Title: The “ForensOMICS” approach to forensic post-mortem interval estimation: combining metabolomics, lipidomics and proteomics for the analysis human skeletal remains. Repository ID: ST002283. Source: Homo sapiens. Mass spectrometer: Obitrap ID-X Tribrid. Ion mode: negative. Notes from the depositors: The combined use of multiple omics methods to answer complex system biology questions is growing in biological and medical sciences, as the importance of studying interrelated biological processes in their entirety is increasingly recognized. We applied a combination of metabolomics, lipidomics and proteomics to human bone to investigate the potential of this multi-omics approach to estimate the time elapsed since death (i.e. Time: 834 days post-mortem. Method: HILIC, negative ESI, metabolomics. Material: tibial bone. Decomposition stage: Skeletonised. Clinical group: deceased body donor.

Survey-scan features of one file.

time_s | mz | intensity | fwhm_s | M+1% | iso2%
640 | 854.651 | 3.7e4 | 4 | 62 | -
640 | 758.665 | 3.6e4 | 7 | - | -
641 | 738.659 | 7.1e4 | 5 | 61 | -
641 | 728.631 | 6.6e4 | 5 | 40 | -
641 | 838.671 | 3.8e4 | 4 | 59 | -
642 | 800.675 | 5.2e4 | 5 | 74 | -
642 | 790.646 | 2.9e4 | 3 | 63 | -
643 | 700.619 | 1.4e5 | 6 | 40 | -
643 | 725.639 | 9.0e4 | 6 | - | -
643 | 776.635 | 4.0e4 | 11 | 47 | -
643 | 777.589 | 3.7e4 | 52 | - | -
643 | 692.778 | 3.0e4 | 9 | - | -
647 | 832.563 | 1.6e5 | 72 | - | -
647 | 912.602 | 1.3e5 | 93 | - | -
647 | 869.673 | 8.8e4 | 3 | 29 | -
647 | 377.242 | 2.9e4 | 8 | - | -
647 | 868.670 | 8.3e4 | 4 | - | -
647 | 823.539 | 6.5e4 | 64 | 75 | -
647 | 913.685 | 3.7e4 | 7 | - | -
648 | 858.640 | 3.3e4 | 5 | 56 | -
649 | 861.690 | 4.6e4 | 7 | - | -
649 | 531.371 | 3.6e4 | 9 | - | -
650 | 826.690 | 3.1e4 | 7 | - | -
651 | 788.687 | 5.9e4 | 5 | 44 | 45
651 | 798.715 | 5.4e4 | 6 | 46 | -
651 | 810.716 | 2.9e4 | 5 | - | -
651 | 847.763 | 6.5e4 | 7 | - | -
651 | 913.743 | 5.1e4 | 9 | - | -
651 | 688.666 | 4.4e4 | 7 | - | -
651 | 781.681 | 3.4e4 | 6 | - | -
652 | 887.728 | 9.0e4 | 6 | 67 | 22
652 | 949.697 | 3.6e4 | 3 | - | -
652 | 848.809 | 3.1e4 | 20 | - | -
652 | 377.299 | 3.0e4 | 93 | - | -
652 | 855.718 | 3.8e4 | 5 | - | -
652 | 955.714 | 3.4e4 | 5 | - | -
653 | 962.630 | 4.1e4 | 17 | 65 | -
653 | 711.667 | 2.9e4 | 7 | - | -
653 | 891.762 | 1.7e5 | 7 | 46 | 23
653 | 756.545 | 1.2e5 | 43 | - | -
653 | 687.663 | 7.4e4 | 7 | - | -
653 | 744.661 | 7.3e4 | 5 | 61 | 43
653 | 855.557 | 5.8e4 | 79 | - | -
653 | 740.674 | 4.7e4 | 3 | - | -
653 | 700.634 | 4.1e4 | 10 | - | -
653 | 870.715 | 2.9e4 | 8 | - | -
654 | 754.690 | 1.2e5 | 5 | 56 | -
654 | 701.640 | 3.6e4 | 5 | 52 | -
655 | 703.443 | 2.8e4 | 7 | - | -
655 | 661.648 | 4.9e4 | 6 | 66 | -
655 | 871.771 | 3.9e4 | 12 | - | -
655 | 680.653 | 3.5e4 | 5 | - | -
655 | 801.693 | 3.0e4 | 4 | - | -
656 | 802.661 | 6.8e4 | 6 | 26 | -
656 | 852.688 | 4.2e4 | 4 | 53 | -
656 | 742.645 | 3.0e4 | 5 | - | -
658 | 801.658 | 1.1e5 | 7 | - | -
658 | 790.650 | 3.1e4 | 5 | - | -
658 | 632.806 | 2.9e4 | 47 | - | -
658 | 739.654 | 8.0e4 | 5 | 42 | -
658 | 1146.021 | 5.2e4 | 5 | 70 | 43
659 | 717.566 | 3.3e4 | 13 | - | -
659 | 828.726 | 3.0e4 | 4 | - | -
660 | 798.507 | 3.9e4 | 27 | - | -
660 | 766.576 | 1.2e5 | 82 | - | -
660 | 867.588 | 4.8e4 | 66 | - | -
660 | 757.544 | 4.5e4 | 43 | - | -
660 | 709.361 | 3.5e4 | 6 | - | -
661 | 731.595 | 1.5e5 | 5 | 60 | -
661 | 802.703 | 6.6e4 | 10 | - | -
661 | 859.808 | 3.5e4 | 4 | - | -
661 | 386.860 | 3.0e4 | 80 | - | -
662 | 957.645 | 4.3e4 | 96 | - | -
662 | 1149.874 | 3.0e4 | 6 | - | -
662 | 972.658 | 7.2e4 | 80 | - | -
662 | 991.636 | 5.8e4 | 63 | - | -
662 | 782.571 | 3.2e4 | 40 | - | -
663 | 791.605 | 1.1e5 | 126 | - | -
663 | 710.664 | 3.1e4 | 4 | - | -
665 | 815.673 | 1.5e5 | 7 | 48 | 22
665 | 794.721 | 7.3e4 | 5 | 55 | -
665 | 804.703 | 3.3e4 | 4 | - | -
666 | 784.692 | 7.4e4 | 5 | 59 | 41
666 | 812.731 | 6.3e4 | 11 | 54 | -
666 | 803.706 | 3.9e4 | 4 | - | -
667 | 896.699 | 3.0e4 | 5 | 77 | -
667 | 845.633 | 4.9e4 | 11 | - | -
667 | 873.824 | 4.1e4 | 7 | 88 | -
668 | 955.648 | 1.5e5 | 119 | - | -
668 | 714.650 | 7.5e4 | 6 | 57 | 37
668 | 835.652 | 3.2e4 | 11 | - | -
669 | 865.586 | 1.4e5 | 109 | 70 | -
669 | 724.679 | 1.1e5 | 5 | 47 | -
669 | 875.610 | 1.0e5 | 22 | - | -
669 | 842.741 | 5.1e4 | 5 | 50 | -
669 | 788.687 | 3.5e4 | 5 | 53 | -
669 | 768.705 | 1.5e5 | 5 | 53 | 15
669 | 919.596 | 1.3e5 | 110 | - | -
669 | 758.676 | 1.0e5 | 5 | 51 | 37
669 | 798.716 | 5.2e4 | 5 | - | -
669 | 832.713 | 4.3e4 | 5 | 58 | 38
669 | 993.636 | 4.0e4 | 51 | - | -
669 | 631.345 | 3.5e4 | 43 | - | -
669 | 793.608 | 3.4e4 | 8 | - | -
669 | 1062.828 | 3.1e4 | 13 | - | -
669 | 934.575 | 3.1e4 | 31 | - | -
669 | 703.443 | 3.0e4 | 22 | - | -
670 | 766.689 | 4.6e4 | 4 | - | -
670 | 756.661 | 3.9e4 | 5 | - | -
671 | 944.620 | 6.3e4 | 81 | - | -
671 | 800.591 | 3.1e4 | 22 | - | -
671 | 922.599 | 2.9e4 | 12 | - | -
671 | 799.718 | 2.8e4 | 4 | - | -
672 | 760.523 | 2.9e4 | 16 | - | -
673 | 736.680 | 3.8e4 | 5 | - | -
673 | 848.810 | 2.9e4 | 33 | - | -
675 | 943.685 | 3.4e4 | 3 | - | -
676 | 845.695 | 1.0e5 | 5 | 73 | -
676 | 896.694 | 9.6e4 | 5 | 65 | 19
676 | 933.573 | 3.7e4 | 36 | - | -
676 | 783.638 | 2.9e4 | 5 | - | -
677 | 738.695 | 1.3e5 | 4 | 59 | 23
677 | 728.666 | 1.0e5 | 4 | 66 | 30
677 | 942.681 | 3.1e4 | 5 | - | -
678 | 946.610 | 3.4e4 | 10 | - | -
678 | 887.839 | 9.0e4 | 6 | 84 | 25
679 | 820.734 | 4.7e4 | 5 | 63 | -
680 | 816.718 | 8.7e4 | 6 | 52 | 59
680 | 826.746 | 7.7e4 | 6 | 64 | 29
680 | 919.792 | 4.8e4 | 6 | 74 | -
680 | 759.612 | 4.6e4 | 13 | - | -
680 | 876.611 | 3.4e4 | 21 | - | -
680 | 941.775 | 3.2e4 | 8 | 54 | -
680 | 920.598 | 1.0e5 | 110 | - | -
680 | 823.616 | 1.0e5 | 85 | 49 | 26
680 | 873.787 | 8.7e4 | 7 | 71 | -
680 | 854.720 | 7.2e4 | 6 | 54 | -
680 | 844.691 | 3.6e4 | 7 | - | -
680 | 1035.676 | 3.4e4 | 37 | - | -
680 | 901.636 | 3.0e4 | 16 | - | -
681 | 844.630 | 7.5e4 | 80 | - | -
681 | 872.730 | 6.0e4 | 4 | 47 | -
681 | 893.777 | 3.6e4 | 4 | 47 | -
681 | 862.702 | 3.2e4 | 4 | - | -
681 | 1033.682 | 3.1e4 | 37 | - | -
681 | 856.559 | 4.4e4 | 32 | - | -
682 | 847.771 | 6.3e4 | 5 | 44 | -
682 | 782.721 | 5.3e4 | 6 | 75 | -
682 | 849.631 | 2.9e4 | 10 | - | -
683 | 715.694 | 9.4e4 | 7 | 56 | 20
683 | 791.633 | 4.8e4 | 3 | 81 | 56
683 | 772.692 | 3.7e4 | 11 | 67 | -
683 | 802.703 | 3.1e4 | 5 | - | -
683 | 812.730 | 4.1e4 | 6 | - | -
684 | 606.321 | 6.0e4 | 29 | - | -
684 | 741.710 | 3.8e4 | 7 | - | -
684 | 558.804 | 3.1e4 | 4 | - | -
685 | 796.736 | 1.5e5 | 5 | 52 | 15
685 | 786.708 | 1.3e5 | 5 | 49 | 43
685 | 813.731 | 3.5e4 | 8 | - | -
685 | 689.679 | 4.0e4 | 6 | 44 | -
685 | 793.608 | 2.9e4 | 2 | - | -
687 | 822.610 | 1.2e5 | 80 | - | -
687 | 750.695 | 4.8e4 | 5 | - | -
688 | 740.666 | 3.1e4 | 5 | - | -
689 | 792.607 | 7.0e4 | 29 | - | -
689 | 1034.676 | 5.2e4 | 19 | - | -
689 | 852.602 | 4.0e4 | 38 | - | -
689 | 846.632 | 3.3e4 | 33 | - | -
691 | 857.556 | 3.7e4 | 33 | - | -
691 | 949.589 | 3.5e4 | 21 | - | -
691 | 1036.672 | 3.1e4 | 75 | - | -
692 | 377.242 | 2.9e4 | 14 | - | -
695 | 901.855 | 6.5e4 | 7 | 55 | -
696 | 956.647 | 9.8e4 | 90 | - | -
696 | 743.686 | 3.0e4 | 5 | - | -
697 | 799.591 | 7.5e4 | 79 | - | -
697 | 796.736 | 7.2e4 | 6 | 57 | -
697 | 752.710 | 5.8e4 | 6 | 70 | -
697 | 477.341 | 2.9e4 | 13 | - | -
697 | 786.707 | 6.9e4 | 5 | 41 | 40
697 | 742.682 | 5.5e4 | 6 | - | -
698 | 1044.698 | 5.6e4 | 77 | 89 | -
701 | 836.767 | 4.5e4 | 5 | 58 | -
701 | 826.741 | 3.8e4 | 8 | - | -
701 | 792.741 | 3.0e4 | 8 | - | -
703 | 1029.809 | 5.6e4 | 4 | 58 | 38
703 | 853.605 | 3.0e4 | 42 | - | -
703 | 998.685 | 4.7e4 | 70 | - | -
705 | 828.584 | 5.6e4 | 68 | - | -
705 | 729.580 | 5.5e4 | 4 | 57 | -
705 | 714.840 | 3.8e4 | 13 | - | -
705 | 811.668 | 2.8e4 | 4 | - | -
705 | 915.871 | 9.1e4 | 6 | 70 | -
707 | 856.736 | 1.1e5 | 4 | 62 | 18
707 | 917.878 | 3.1e4 | 7 | - | -
708 | 846.707 | 6.7e4 | 5 | 61 | 36
710 | 826.586 | 1.2e5 | 96 | - | -
711 | 810.753 | 4.0e4 | 6 | 56 | -
711 | 766.726 | 3.7e4 | 5 | 64 | -
